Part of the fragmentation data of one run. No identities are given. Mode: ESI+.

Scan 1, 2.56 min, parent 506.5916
[506.5911,2656] | [485.7509,1107] | [444.0588,1181] | [382.0421,1070] | [348.0727,2324] | [320.0711,2140] | [314.1166,1070] | [249.1039,959] | [248.0701,1033] | [193.9932,1033] | [153.0540,1550] | [152.0580,10000] | [145.0468,1181] | [139.1003,1107] | [136.0626,8228] | [119.0350,1992] | [112.0492,7822] | [97.0292,3801]

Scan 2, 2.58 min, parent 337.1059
[337.1031,10000] | [327.2929,2200] | [321.2153,1450] | [298.6819,1300] | [270.1766,1200] | [257.2442,1500] | [230.0442,1200] | [208.1197,1350] | [202.0118,1450] | [152.0570,2050] | [137.0429,1250] | [136.0611,2549] | [134.0418,1801] | [131.0067,1200] | [130.0151,1400] | [125.0463,1200] | [115.0587,1350] | [112.0521,3101]

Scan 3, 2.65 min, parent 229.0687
[229.0703,10000] | [219.0259,579] | [204.9613,579] | [189.0537,450] | [186.9619,1543] | [184.0643,515] | [183.1098,1672] | [183.0752,964] | [170.1241,354] | [170.0255,964] | [163.9399,933] | [151.0677,964] | [136.0665,611] | [133.0336,643] | [131.0712,1158] | [107.0533,1222]

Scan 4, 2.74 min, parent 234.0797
[234.0788,10000] | [216.0787,6579] | [185.9270,6579] | [177.8527,3947] | [175.9756,7632] | [173.1595,7368] | [167.0211,5789] | [164.9878,7105] | [145.0276,7632] | [131.0034,7632] | [130.0672,5789] | [130.0493,3947] | [120.0499,4737] | [113.0398,7368]

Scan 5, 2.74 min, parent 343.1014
[343.1012,10000] | [341.1718,3364] | [334.0295,1659] | [333.6911,1279] | [301.0826,1232] | [264.1244,1232] | [256.0934,1185] | [239.1141,1611] | [238.9221,1470] | [237.2702,1611] | [205.0868,1279] | [203.1441,1470] | [179.1218,1422] | [177.0096,1754] | [158.0752,1516] | [114.0381,1185] | [106.0367,1564] | [98.0312,1279]

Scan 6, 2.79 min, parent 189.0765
[189.0749,1719] | [171.1035,477] | [171.0490,573] | [166.9901,883] | [165.0121,382] | [161.0443,978] | [160.9700,430] | [158.9955,573] | [150.0371,1217] | [146.0607,668] | [142.0903,907] | [120.9788,310] | [117.0006,907] | [115.0500,549] | [113.0589,9785] | [86.9575,358] | [85.0274,10000]

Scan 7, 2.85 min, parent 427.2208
[427.2219,5063] | [425.5103,1130] | [425.2357,1339] | [424.7144,1130] | [418.2067,1255] | [418.1517,1339] | [374.1923,1130] | [344.0861,1339] | [323.6803,1758] | [320.0690,1422] | [263.0518,1130] | [227.1148,1422] | [213.0260,1088] | [201.1259,10000] | [199.1122,2092] | [191.0412,1589] | [181.1012,1548] | [147.0776,1422]

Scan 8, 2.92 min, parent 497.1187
[497.1157,6680] | [486.2135,704] | [431.8386,1248] | [429.0388,785] | [428.0369,3662] | [419.0993,865] | [349.0847,1026] | [348.0706,4810] | [344.0421,664] | [335.0811,885] | [332.2960,865] | [293.0936,845] | [259.1104,664] | [205.0852,684] | [177.0338,2534] | [137.0622,785] | [136.0622,10000] | [81.0297,664]

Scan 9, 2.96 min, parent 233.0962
[233.0981,10000] | [216.0730,3687] | [214.9989,590] | [212.0836,1151] | [195.0501,1003] | [186.1434,767] | [185.1085,1062] | [177.0325,708] | [162.0271,708] | [144.0130,679] | [131.0465,561] | [130.0676,6460] | [129.1059,1091] | [113.0429,1770] | [112.0387,767] | [110.0706,1003] | [104.1285,1210] | [97.9733,708]

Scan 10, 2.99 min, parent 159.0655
[159.0640,2443] | [155.0038,829] | [145.0528,1797] | [141.9983,922] | [141.0741,1014] | [141.0573,1014] | [127.0878,553] | [127.0383,10000] | [126.0223,2212] | [125.0023,2949] | [120.0464,1475] | [115.9755,1106] | [112.0288,1106] | [94.0225,2028]

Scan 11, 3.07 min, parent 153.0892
[153.0900,10000] | [147.0277,382] | [129.0197,527] | [128.9848,454] | [123.1155,454] | [110.0828,436]

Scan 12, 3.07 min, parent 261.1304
[261.1320,10000] | [247.9887,426] | [232.0891,661] | [219.0000,384] | [202.1118,661] | [198.1292,277] | [197.1503,448] | [196.9221,448] | [189.0351,405] | [153.0943,341] | [149.9359,384] | [149.0158,810] | [141.0919,597] | [128.0735,640] | [120.0814,597] | [113.9628,341] | [113.0938,512] | [84.0448,682]

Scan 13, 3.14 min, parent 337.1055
[337.1046,10000] | [335.1259,898] | [288.9705,714] | [279.0319,530] | [269.1085,576] | [257.0055,530] | [256.0047,714] | [253.0166,784] | [226.0457,622] | [218.2048,737] | [213.9929,1014] | [194.1033,784] | [194.0766,645] | [189.0566,576] | [160.0986,760] | [133.0341,507] | [107.0740,622] | [100.9923,507]

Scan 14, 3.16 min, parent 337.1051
[337.1058,10000] | [335.1519,498] | [327.8365,1277] | [307.9461,561] | [307.1258,748] | [305.0154,1059] | [303.1091,498] | [280.1704,810] | [275.1378,654] | [263.0670,1090] | [251.0215,748] | [209.0085,903] | [191.0463,903] | [189.1033,717] | [151.0098,592] | [140.0000,841] | [127.0880,997] | [118.9194,903]

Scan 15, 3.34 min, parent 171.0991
[171.0977,10000] | [168.0268,475] | [165.0062,1831] | [150.0168,2305] | [148.0621,847] | [144.0014,746] | [139.0361,1017] | [132.0028,1593] | [128.9825,542] | [127.0378,576] | [122.0166,1051]

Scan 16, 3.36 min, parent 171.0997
[171.0987,10000] | [162.0060,1197] | [153.0513,386] | [150.0169,1197] | [148.0174,463] | [144.0032,328] | [139.0394,444] | [132.0043,560] | [130.0219,792] | [125.9878,984] | [125.0584,444] | [124.0327,482] | [101.0410,367]

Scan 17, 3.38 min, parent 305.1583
[305.1569,10000] | [300.7693,1359] | [298.8376,1407] | [288.1248,1505] | [283.0577,1844] | [282.8991,1505] | [268.1100,1359] | [242.1575,1602] | [237.0342,2087] | [230.1116,1554] | [226.1199,1359] | [209.1400,1650] | [194.0840,1554] | [193.0378,1650] | [145.0581,3010] | [126.0530,1262] | [121.0899,1990] | [115.8711,1650]

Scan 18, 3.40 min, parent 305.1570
[305.1584,10000] | [293.0170,642] | [288.1250,683] | [267.1526,642] | [267.0638,642] | [247.9996,724] | [228.1511,538] | [224.0446,1014] | [202.1007,621] | [200.9621,476] | [168.0550,497] | [161.0109,538] | [158.1298,662] | [154.9397,518] | [141.0545,456] | [129.0983,456] | [120.0814,580] | [84.0447,662]

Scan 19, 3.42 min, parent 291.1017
[291.1003,10000] | [278.8816,1172] | [274.0725,1211] | [242.0511,1836] | [235.0616,1875] | [233.0411,1797] | [222.1135,1406] | [219.0266,1250] | [200.0346,1328] | [188.0993,1328] | [184.0230,1250] | [177.0099,1289] | [156.0487,6016] | [144.0850,1094] | [131.0132,1406] | [130.0860,1914] | [101.0057,1172] | [97.0116,1133]

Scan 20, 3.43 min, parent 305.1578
[305.1605,10000] | [303.1047,694] | [296.1664,885] | [295.0617,814] | [293.1360,765] | [291.0982,646] | [265.1348,718] | [257.1002,837] | [237.0707,670] | [225.1339,814] | [203.0898,765] | [201.1154,789] | [170.0400,646] | [159.0782,957] | [120.0805,1077] | [117.0764,646] | [84.0753,718] | [76.0335,718]

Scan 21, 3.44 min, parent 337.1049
[337.1061,10000] | [335.1546,814] | [332.8039,1076] | [331.1491,866] | [305.7013,814] | [300.6910,1076] | [279.1689,814] | [260.8145,1129] | [254.1452,840] | [233.1611,787] | [206.0573,1050] | [173.0837,1129] | [164.1310,787] | [155.0690,892] | [127.0390,2362] | [122.0851,814] | [86.0957,1181] | [85.0298,971]

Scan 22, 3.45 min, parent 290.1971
[290.1962,10000] | [288.0657,452] | [277.0660,484] | [277.0461,468] | [275.0904,516] | [247.1471,452] | [229.9218,693] | [227.0683,516] | [205.1021,516] | [199.0125,435] | [188.0753,597] | [175.9015,419] | [170.0958,403] | [155.0729,435] | [149.0126,403] | [142.1002,565] | [132.0945,500] | [103.0426,613]

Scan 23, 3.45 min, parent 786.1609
[786.1595,7383] | [735.6206,1062] | [702.1890,1010] | [679.9554,1114] | [440.1161,2954] | [439.1010,9609] | [422.0919,1010] | [421.0876,1295] | [396.0984,1088] | [361.2068,1088] | [359.1303,1088] | [349.0796,1761] | [349.0472,1348] | [348.0727,10000] | [250.0986,1399] | [243.0856,1581] | [137.0645,1321] | [136.0629,6348]

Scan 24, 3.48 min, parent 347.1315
[345.1030,10000] | [331.8490,7499] | [325.0059,7112] | [318.6616,7308] | [278.1086,5575] | [267.1574,6153] | [233.1500,7690] | [227.0702,6153] | [226.1605,6921] | [215.1373,6539] | [206.0857,5575] | [190.0264,5766] | [182.9521,7499] | [137.0548,9613] | [136.0647,10000] | [115.0891,6921] | [93.0408,5575] | [81.0309,8458]

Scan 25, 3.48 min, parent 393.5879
[383.1439,2339] | [349.0748,2018] | [348.0718,5459] | [335.9453,2018] | [315.2379,2294] | [269.1465,2156] | [232.0856,3074] | [199.1005,1790] | [198.0786,5044] | [197.0999,2522] | [177.0989,2156] | [177.0359,2064] | [152.0695,4036] | [149.0211,1926] | [141.1065,1743] | [136.0612,10000] | [90.0586,1697] | [86.0945,4404]

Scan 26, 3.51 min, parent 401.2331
[401.2348,10000] | [399.6951,2069] | [399.2333,2217] | [399.1758,2069] | [398.7217,1970] | [388.4460,1970] | [341.2209,1970] | [319.6697,2020] | [286.8159,2759] | [273.1159,2118] | [268.1500,1774] | [245.0807,3252] | [242.1461,2365] | [230.1476,2266] | [154.0503,1675] | [129.1093,2316] | [90.0577,1724] | [76.0392,1871]

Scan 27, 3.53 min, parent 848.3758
[848.3751,10000] | [845.4119,540] | [845.1864,540] | [830.3393,624] | [818.3632,564] | [807.9952,1932] | [777.3510,900] | [726.3387,528] | [634.2814,1021] | [592.2886,492] | [590.2958,504] | [567.3857,636] | [519.2474,600] | [432.6854,468] | [330.1260,456] | [304.1388,456] | [240.1375,684] | [188.0733,684]

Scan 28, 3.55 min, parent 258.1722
[258.1712,10000] | [242.1396,522] | [236.0501,783] | [231.0760,522] | [223.0624,887] | [213.0223,887] | [212.0880,992] | [210.9748,627] | [202.9964,627] | [199.0998,1018] | [182.1024,862] | [180.0658,1515] | [116.0724,1071] | [103.0375,601] | [97.0677,992] | [93.0328,652] | [86.0297,1593] | [85.0277,4255]

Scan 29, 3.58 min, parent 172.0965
[172.0981,10000] | [169.0387,480] | [153.0025,551] | [150.0111,1415] | [147.9436,600] | [141.0569,480] | [132.1077,720] | [127.0947,743] | [126.0545,432] | [122.0208,792] | [121.0333,671] | [112.0310,792] | [88.0118,528] | [86.0599,576] | [84.9590,1367]

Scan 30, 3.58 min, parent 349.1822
[349.1833,10000] | [347.2049,1213] | [341.1647,1115] | [315.1315,787] | [313.0558,787] | [312.0626,1049] | [309.9377,951] | [309.6816,820] | [287.8383,1311] | [281.1750,820] | [266.1887,885] | [235.1254,853] | [167.0246,951] | [145.0549,754] | [141.0935,787] | [136.0633,885] | [136.0358,787] | [132.0149,853]

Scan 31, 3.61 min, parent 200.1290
[200.1264,10000] | [193.0511,777] | [185.1085,874] | [180.0713,1003] | [177.0119,647] | [176.9629,486] | [175.9751,842] | [169.1131,1780] | [155.0270,971] | [154.0757,745] | [153.0784,809] | [136.9289,518] | [126.0934,1683] | [125.9607,615] | [123.0927,745] | [112.0486,939] | [98.0927,2524] | [97.0992,874]

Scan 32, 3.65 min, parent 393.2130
[393.2092,10000] | [387.1995,294] | [374.1205,198] | [373.2312,211] | [365.0433,211] | [349.2454,262] | [285.1100,242] | [280.1353,345] | [279.1355,989] | [261.1591,204] | [211.1479,325] | [200.0405,191] | [161.0861,191] | [145.1064,217] | [143.1200,230] | [136.0773,300] | [136.0485,198] | [110.0709,223]

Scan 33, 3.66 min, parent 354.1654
[354.1656,10000] | [349.8555,1503] | [347.1813,2019] | [338.8666,1503] | [334.1283,1691] | [312.0780,1455] | [295.9774,1409] | [287.9938,1691] | [270.1839,1267] | [244.1738,1783] | [238.1062,1315] | [237.1330,1267] | [235.1121,1925] | [195.9668,1409] | [193.0928,2394] | [135.0913,1549] | [120.0809,1503] | [88.0360,1267]

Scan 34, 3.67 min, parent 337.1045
[337.1031,10000] | [334.8179,660] | [330.1775,611] | [320.1569,636] | [317.1150,953] | [306.1417,611] | [292.1177,636] | [292.0892,685] | [265.1094,856] | [253.0233,709] | [237.1283,636] | [234.0782,856] | [219.1518,587] | [162.0651,831] | [159.0908,636] | [157.0676,587] | [131.0018,685] | [104.0519,782]

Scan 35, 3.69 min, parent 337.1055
[337.1064,10000] | [335.2136,1047] | [335.1638,1350] | [297.7591,717] | [296.1849,1240] | [289.1100,744] | [279.9394,826] | [257.1385,744] | [253.0229,717] | [231.0805,799] | [217.1031,937] | [214.0186,1102] | [200.9618,771] | [191.1237,717] | [168.9745,717] | [131.0054,717] | [129.1021,744] | [120.0824,771]

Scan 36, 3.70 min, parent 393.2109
[393.2071,10000] | [390.7057,1564] | [388.0717,2133] | [382.2074,1659] | [381.4456,1516] | [355.1762,1801] | [329.0276,1516] | [319.8719,1707] | [319.1671,1991] | [306.0380,1422] | [285.1455,2322] | [260.0597,1943] | [213.0781,1422] | [194.0408,1659] | [133.0656,1611] | [96.0452,1611] | [86.0944,1422] | [80.9480,1516]

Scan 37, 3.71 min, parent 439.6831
[439.6860,10000] | [430.6804,1581] | [425.9321,881] | [367.1536,855] | [362.2322,1088] | [329.0965,855] | [324.0863,907] | [312.9415,855] | [275.1202,1270] | [243.1390,881] | [232.0919,1062] | [208.8050,1036] | [182.0204,984] | [143.0231,958] | [136.0782,1010] | [120.0841,1088] | [119.0865,1166] | [84.0788,1062]

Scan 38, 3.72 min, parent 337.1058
[337.1036,10000] | [326.0170,1041] | [318.1875,1078] | [306.1817,967] | [303.0710,1561] | [279.7914,1078] | [264.0681,1041] | [251.0781,930] | [233.0659,1041] | [192.1521,2045] | [191.1173,930] | [185.0970,1041] | [171.1143,2119] | [156.0751,1078] | [150.9828,1003] | [123.0944,1487] | [92.0156,1115] | [86.0044,1190]

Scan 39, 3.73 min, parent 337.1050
[337.1044,10000] | [298.9794,1116] | [290.9849,992] | [282.6974,1777] | [277.0922,1570] | [274.9857,992] | [263.0856,1033] | [263.0010,1033] | [260.1039,1281] | [253.0398,1281] | [233.9905,1447] | [206.0676,1736] | [177.0688,1364] | [162.0291,1033] | [133.0608,1528] | [123.0900,1116] | [86.0601,1611] | [85.0403,1074]

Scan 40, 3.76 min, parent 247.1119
[247.1151,10000] | [231.0907,960] | [230.0836,2427] | [221.0067,800] | [179.0125,880] | [162.0189,1120] | [154.9473,826] | [147.1180,906] | [144.0850,3254] | [144.0575,720] | [137.0500,613] | [130.0472,800] | [127.0321,720] | [122.0249,613] | [116.0134,1281] | [86.0861,1306] | [85.0140,693] | [84.9585,800]

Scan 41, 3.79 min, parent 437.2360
[437.2414,10000] | [435.1950,1302] | [430.7126,1302] | [429.7033,1428] | [428.4941,1807] | [425.9971,1555] | [407.1757,1302] | [368.1704,1387] | [361.2144,1597] | [360.1136,1218] | [314.0729,1428] | [297.1236,1722] | [273.0847,1681] | [229.9989,1387] | [209.1024,1807] | [201.1001,1261] | [142.0405,1512] | [134.0243,1428]

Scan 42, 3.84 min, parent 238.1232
[238.1269,10000] | [232.9987,803] | [223.7570,1037] | [222.1118,1003] | [220.0589,836] | [218.9947,1003] | [204.0687,936] | [195.0403,1070] | [194.1011,1271] | [186.9141,769] | [185.0324,1037] | [178.0651,669] | [169.9327,602] | [166.0784,535] | [164.0742,703] | [161.0972,1003] | [145.0624,870] | [131.0013,703]

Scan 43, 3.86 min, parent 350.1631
[350.1613,10000] | [348.1652,2081] | [333.1944,930] | [308.0980,1301] | [259.0228,892] | [258.1214,1263] | [254.1799,1115] | [249.0298,1003] | [243.9884,930] | [243.0669,1376] | [196.0882,855] | [173.1288,967] | [148.0070,930] | [132.0833,855] | [132.0064,2268] | [130.0526,892] | [129.1037,1487] | [120.0800,2715]

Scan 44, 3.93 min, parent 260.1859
[260.1839,10000] | [257.9187,223] | [246.0932,248] | [218.0051,265] | [201.1102,1061] | [186.9856,206] | [184.9923,471] | [166.9817,257] | [157.0634,231] | [149.8531,265] | [149.0092,342] | [148.0832,223] | [144.0974,214] | [131.0101,231] | [99.0790,248] | [86.0325,274] | [85.0270,5967] | [84.0806,240]

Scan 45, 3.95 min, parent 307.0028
[307.0062,10000] | [305.2087,2954] | [305.1472,947] | [291.0428,871] | [290.7424,1136] | [282.0371,1099] | [275.9861,1288] | [254.0112,1439] | [244.1205,1250] | [243.0507,1326] | [241.0002,909] | [232.0602,1401] | [198.9916,1439] | [188.0724,1099] | [156.0124,947] | [130.1609,1023] | [101.0403,909] | [86.0969,1023]

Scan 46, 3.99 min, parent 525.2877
[525.2844,10000] | [523.3019,759] | [522.9734,960] | [522.6158,1071] | [515.7467,737] | [484.5297,915] | [469.0595,737] | [468.9074,737] | [381.0407,826] | [376.7012,759] | [372.1505,692] | [325.1860,670] | [305.2748,915] | [292.8753,670] | [285.1674,893] | [269.1121,781] | [255.0590,714] | [190.1012,670]

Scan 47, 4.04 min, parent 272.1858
[272.1877,10000] | [244.1275,1027] | [243.0925,822] | [233.9968,891] | [214.1191,856] | [201.9507,685] | [194.0338,1165] | [182.0983,719] | [179.0349,719] | [176.9818,822] | [171.1213,1027] | [170.0488,959] | [129.1123,891] | [118.0817,1404] | [116.0697,2773] | [104.0541,856] | [103.0374,856] | [85.0293,3081]

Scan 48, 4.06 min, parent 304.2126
[304.2150,10000] | [278.0423,531] | [264.0064,670] | [262.0683,643] | [257.0199,754] | [254.1294,866] | [252.0124,587] | [248.8898,475] | [227.1322,475] | [227.0543,475] | [205.0003,922] | [182.9383,838] | [173.1295,1145] | [158.0803,615] | [157.0152,615] | [152.0144,531] | [143.1023,866] | [85.0301,531]

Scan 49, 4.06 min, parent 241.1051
[241.1081,10000] | [233.0304,526] | [212.0581,431] | [211.0495,574] | [194.1193,718] | [191.0203,431] | [189.0581,814] | [176.0427,574] | [170.0828,1244] | [134.9967,502] | [122.0617,479] | [103.0202,431]

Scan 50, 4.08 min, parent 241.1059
[241.1051,10000] | [224.0930,1394] | [211.0153,1058] | [209.0372,2500] | [202.1124,1346] | [201.9913,1538] | [201.0561,1058] | [194.9969,1298] | [170.0898,1779] | [165.0108,1538] | [155.0851,1490] | [155.0299,1394] | [142.0929,2356] | [140.0460,1154] | [136.9697,1010] | [133.1053,1490] | [116.0694,1010] | [109.0275,1923]

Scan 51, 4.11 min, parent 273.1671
[262.1180,10000] | [257.0599,4243] | [254.0340,5760] | [251.9706,6972] | [238.0259,8788] | [227.0945,8184] | [226.0840,8184] | [218.0723,6363] | [208.0094,7575] | [202.9974,5455] | [184.0034,8486] | [162.0028,8788] | [139.1089,8184] | [127.0375,5760]

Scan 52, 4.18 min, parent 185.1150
[185.1127,10000] | [181.1264,1028] | [166.9487,1135] | [166.0864,958] | [163.9588,497] | [163.1137,922] | [162.0085,745] | [145.1036,780] | [142.9544,745] | [130.0028,1631]

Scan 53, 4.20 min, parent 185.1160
[185.1163,10000] | [163.1106,1826] | [151.0313,623] | [145.9309,706] | [145.0455,789] | [143.9959,1121] | [143.0529,1245] | [132.0242,1038] | [125.9626,830] | [84.9630,1370]

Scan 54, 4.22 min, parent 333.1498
[333.1492,10000] | [331.2080,1158] | [321.0415,1120] | [297.0844,1428] | [295.0698,1197] | [294.0645,1274] | [270.1127,1158] | [256.0031,1892] | [247.0971,1235] | [230.1362,2317] | [212.1155,1351] | [211.1462,1120] | [195.1385,1081] | [167.0007,1081] | [149.0604,3474] | [137.0939,1815] | [119.0874,1351] | [109.1076,1120]

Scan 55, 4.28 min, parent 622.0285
[622.0315,10000] | [618.8138,358] | [581.6559,282] | [540.0069,922] | [477.9941,429] | [455.9868,769] | [413.9770,288] | [373.9608,264] | [351.9576,388] | [322.1367,423] | [321.1330,1843] | [290.9210,458] | [289.9429,576] | [246.9205,346] | [243.9442,264] | [217.1426,294] | [212.9156,323] | [120.0788,346]

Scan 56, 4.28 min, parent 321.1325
[321.1347,10000] | [301.1137,590] | [282.9928,663] | [278.0141,639] | [268.8973,712] | [266.1227,639] | [241.0858,762] | [228.9422,614] | [228.1043,614] | [228.0212,565] | [226.0919,614] | [217.0840,590] | [193.0193,614] | [190.0336,590] | [149.0199,762] | [136.9899,590] | [123.9777,614] | [99.0824,934]

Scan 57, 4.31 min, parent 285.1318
[285.1307,10000] | [267.0522,253] | [257.0061,341] | [247.1298,240] | [243.0990,405] | [241.0680,266] | [240.0763,177] | [212.1655,228] | [209.9809,266] | [206.0841,405] | [169.0241,316] | [153.1255,303] | [152.0660,392] | [138.8725,240] | [123.9155,455]

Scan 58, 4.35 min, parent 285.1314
[285.1311,10000] | [283.0916,365] | [282.2328,442] | [282.1010,442] | [275.0411,518] | [248.1736,326] | [244.9427,230] | [237.9881,211] | [210.0753,480] | [207.1110,461] | [207.0296,499] | [195.1119,634] | [194.0418,748] | [191.1785,634] | [171.0967,288] | [120.0413,557] | [91.0539,480]

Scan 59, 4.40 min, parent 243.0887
[243.0912,10000] | [231.0260,656] | [216.0798,625] | [207.1447,875] | [201.0371,812] | [198.0633,1969] | [173.0865,1000] | [173.0721,625] | [155.0563,1000] | [154.0847,750] | [144.0529,1125] | [140.0687,594] | [131.0018,719] | [123.0499,531] | [98.0569,844]

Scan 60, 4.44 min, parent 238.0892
[238.0916,10000] | [222.1307,1046] | [192.0882,2046] | [189.9877,1091] | [176.0703,773] | [167.0192,773] | [160.0020,1000] | [149.0124,1136] | [146.0902,1591] | [145.0875,2455] | [137.0121,1046] | [131.0028,1046] | [76.0177,545]

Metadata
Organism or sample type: Mus musculus
MS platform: Bruker impact HD (Q-TOF)
Preparation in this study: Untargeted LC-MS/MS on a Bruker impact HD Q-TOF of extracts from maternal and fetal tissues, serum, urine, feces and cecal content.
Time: embryonic day 17.5
Material: fetal liver
Project: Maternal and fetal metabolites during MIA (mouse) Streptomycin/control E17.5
